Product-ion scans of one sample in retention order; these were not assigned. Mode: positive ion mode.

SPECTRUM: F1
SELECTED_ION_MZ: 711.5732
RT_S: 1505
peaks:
"636.4501","528";
"711.5737","9999"
$$$$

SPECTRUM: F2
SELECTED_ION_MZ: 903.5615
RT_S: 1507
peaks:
"431.1858","961";
"434.2447","1173";
"445.2011","1903";
"446.2058","1278";
"459.2178","2510";
"460.2246","5029";
"461.2314","3039";
"505.2234","2170";
"520.2448","1703";
"606.2822","1993";
"607.2858","1014";
"885.5500","1115";
"886.5581","1817";
"903.5609","9999"
$$$$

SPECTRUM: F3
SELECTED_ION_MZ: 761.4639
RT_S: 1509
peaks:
"417.2064","626";
"431.1861","1262";
"433.2404","1127";
"434.2428","685";
"445.2030","1756";
"446.2092","1081";
"447.2156","814";
"459.2164","1111";
"460.2255","1852";
"461.2322","1435";
"473.2325","722";
"533.2531","558";
"701.4413","910";
"761.4642","9999"
$$$$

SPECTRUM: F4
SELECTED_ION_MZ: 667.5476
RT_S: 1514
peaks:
"665.5301","304";
"667.5477","9999"
$$$$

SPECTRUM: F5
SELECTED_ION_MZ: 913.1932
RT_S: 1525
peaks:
"73.0471","481";
"355.0703","339";
"357.0672","452";
"847.6778","864";
"848.6797","335";
"911.6724","404";
"913.1930","9999"
$$$$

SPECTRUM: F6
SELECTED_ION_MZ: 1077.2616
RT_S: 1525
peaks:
"73.0466","438";
"1077.2609","9999"
$$$$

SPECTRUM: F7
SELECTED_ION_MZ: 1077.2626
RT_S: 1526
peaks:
"73.0467","431";
"281.0518","186";
"355.0687","228";
"357.0677","176";
"371.1018","170";
"1077.2618","9999"
$$$$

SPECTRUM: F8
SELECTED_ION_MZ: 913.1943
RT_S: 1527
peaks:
"73.0465","486";
"207.0319","204";
"355.0706","253";
"356.0701","287";
"357.0678","495";
"847.6774","442";
"911.6724","425";
"913.1933","9999"
$$$$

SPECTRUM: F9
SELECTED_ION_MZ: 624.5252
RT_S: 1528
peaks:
"623.5210","9999";
"624.5246","4267"
$$$$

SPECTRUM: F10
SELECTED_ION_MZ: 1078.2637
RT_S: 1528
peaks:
"73.0467","113";
"1078.2634","9999"
$$$$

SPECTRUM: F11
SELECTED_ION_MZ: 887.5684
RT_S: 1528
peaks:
"431.1867","859";
"433.2387","887";
"434.2427","535";
"445.2013","1061";
"446.2085","864";
"447.2172","946";
"459.2172","1822";
"460.2249","2084";
"461.2313","1867";
"462.2364","533";
"473.2334","654";
"505.2226","861";
"533.2550","1041";
"887.5685","9999"
$$$$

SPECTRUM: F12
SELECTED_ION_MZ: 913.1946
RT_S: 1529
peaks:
"73.0469","273";
"207.0323","140";
"281.0508","149";
"355.0705","314";
"356.0726","173";
"357.0686","273";
"373.1034","123";
"503.2450","141";
"847.6780","333";
"848.6808","170";
"911.6732","369";
"913.1946","9999"
$$$$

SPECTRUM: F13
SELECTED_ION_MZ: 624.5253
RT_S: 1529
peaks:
"622.0280","395";
"624.5253","9999"
$$$$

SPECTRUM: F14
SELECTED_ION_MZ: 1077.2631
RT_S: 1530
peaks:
"73.0468","221";
"207.0330","72";
"266.9991","62";
"281.0513","107";
"283.0492","61";
"341.0186","63";
"355.0708","180";
"356.0710","133";
"357.0692","127";
"371.1022","104";
"372.1046","84";
"373.1012","63";
"431.0864","64";
"1077.2631","9999"
$$$$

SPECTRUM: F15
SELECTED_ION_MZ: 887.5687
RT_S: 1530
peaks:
"431.1866","862";
"432.1920","486";
"433.2385","1173";
"434.2441","572";
"445.2019","1030";
"446.2085","919";
"447.2174","1023";
"459.2180","1921";
"460.2248","2408";
"461.2322","2012";
"473.2335","668";
"505.2236","878";
"533.2545","964";
"887.5679","9999"
$$$$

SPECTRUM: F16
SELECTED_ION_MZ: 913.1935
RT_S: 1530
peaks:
"73.0469","234";
"281.0514","172";
"355.0704","222";
"356.0701","267";
"357.0681","358";
"639.2809","223";
"847.6786","409";
"848.6840","191";
"910.5526","183";
"911.6734","619";
"913.1941","9999"
$$$$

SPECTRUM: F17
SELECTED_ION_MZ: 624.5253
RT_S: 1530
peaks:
"623.5229","9999";
"624.5261","4394"
$$$$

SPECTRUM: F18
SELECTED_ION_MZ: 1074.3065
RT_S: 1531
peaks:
"73.0470","9999";
"207.0330","3193";
"266.9999","6113";
"281.0521","6650";
"282.0525","2091";
"285.0099","2325";
"299.0630","2551";
"341.0188","2556";
"355.0707","9667";
"356.0711","3591";
"357.0690","2272";
"371.1012","6332";
"372.1020","2610";
"429.0892","4116"
$$$$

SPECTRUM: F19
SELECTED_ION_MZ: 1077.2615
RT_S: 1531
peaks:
"73.0467","328";
"147.0663","75";
"267.0004","82";
"268.9973","76";
"281.0509","151";
"282.0511","83";
"283.0479","79";
"355.0696","172";
"356.0717","160";
"357.0695","115";
"371.1005","112";
"372.1029","90";
"373.0988","79";
"1077.2620","9999"
$$$$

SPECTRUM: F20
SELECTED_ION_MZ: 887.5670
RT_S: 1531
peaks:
"431.1866","746";
"433.2383","1016";
"434.2431","516";
"445.2017","1012";
"446.2079","857";
"447.2168","889";
"459.2175","1618";
"460.2242","2027";
"461.2319","1649";
"462.2366","470";
"473.2325","743";
"505.2228","786";
"533.2538","915";
"887.5677","9999"
$$$$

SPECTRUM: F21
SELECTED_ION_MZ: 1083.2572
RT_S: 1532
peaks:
"1080.2621","2920";
"1081.2611","9999";
"1083.2583","2951"
$$$$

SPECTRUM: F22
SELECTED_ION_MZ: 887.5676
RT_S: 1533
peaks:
"431.1860","773";
"433.2374","1111";
"434.2430","635";
"445.2015","1085";
"446.2078","881";
"447.2161","1088";
"459.2174","1965";
"460.2240","2148";
"461.2315","1897";
"462.2355","604";
"473.2331","679";
"505.2228","918";
"533.2542","914";
"887.5665","9999"
$$$$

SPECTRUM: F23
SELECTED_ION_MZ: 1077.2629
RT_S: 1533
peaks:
"73.0467","330";
"207.0325","121";
"266.9990","113";
"268.9962","91";
"281.0509","119";
"283.0484","77";
"355.0693","243";
"356.0688","149";
"357.0676","143";
"371.1018","121";
"372.1005","77";
"373.0998","108";
"431.0872","82";
"1077.2592","9999"
$$$$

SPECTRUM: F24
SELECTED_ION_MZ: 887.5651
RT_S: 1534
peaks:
"431.1866","803";
"433.2381","1056";
"434.2433","623";
"445.2021","1240";
"446.2080","970";
"447.2169","1070";
"459.2180","2012";
"460.2243","2407";
"461.2322","1997";
"462.2359","599";
"473.2337","662";
"505.2231","936";
"533.2551","965";
"887.5678","9999"
$$$$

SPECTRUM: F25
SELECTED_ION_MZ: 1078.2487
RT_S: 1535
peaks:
"73.0470","162";
"281.0531","99";
"355.0714","112";
"357.0693","89";
"1078.2632","9999"
$$$$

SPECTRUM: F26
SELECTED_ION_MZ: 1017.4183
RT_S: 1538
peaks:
"90.9772","414";
"226.9512","894";
"1017.4175","9999"
$$$$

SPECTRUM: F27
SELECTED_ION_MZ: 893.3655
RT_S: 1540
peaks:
"785.5680","549";
"893.3633","9999"
$$$$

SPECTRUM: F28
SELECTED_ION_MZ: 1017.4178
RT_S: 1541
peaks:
"90.9766","323";
"226.9512","727";
"1017.4187","9999"
$$$$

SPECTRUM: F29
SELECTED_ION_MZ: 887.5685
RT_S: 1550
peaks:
"445.2021","1916";
"446.2082","1609";
"459.2180","6230";
"460.2236","4912";
"461.2314","2278";
"473.2336","4074";
"474.2373","1549";
"487.2487","1621";
"505.2228","1578";
"515.2448","1404";
"575.2648","9999";
"576.2686","4152";
"885.5526","7001";
"887.5627","3244"
$$$$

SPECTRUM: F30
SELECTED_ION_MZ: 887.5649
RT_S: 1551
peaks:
"431.1863","1461";
"445.2019","2013";
"445.2375","1620";
"446.2074","1477";
"459.2175","6249";
"460.2236","4253";
"461.2315","2505";
"473.2331","3623";
"474.2371","1432";
"515.2436","1487";
"575.2648","9999";
"576.2681","3711";
"885.5516","7900";
"887.5614","2983"
$$$$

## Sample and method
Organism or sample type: Pseudo-nitzschia multistriata
MS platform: Bruker Daltonics maXis series
Preparation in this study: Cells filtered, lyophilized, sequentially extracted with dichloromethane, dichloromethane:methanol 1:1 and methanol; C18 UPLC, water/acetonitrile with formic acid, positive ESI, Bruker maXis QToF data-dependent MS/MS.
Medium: artificial sea water
Material: cell pellet endo-metabolites
Study: MetaboLights MTBLS1714 - GNPS A metabolomics exploration of the sexual phase in the marine diatom Pseudo-nitzschia multistriata
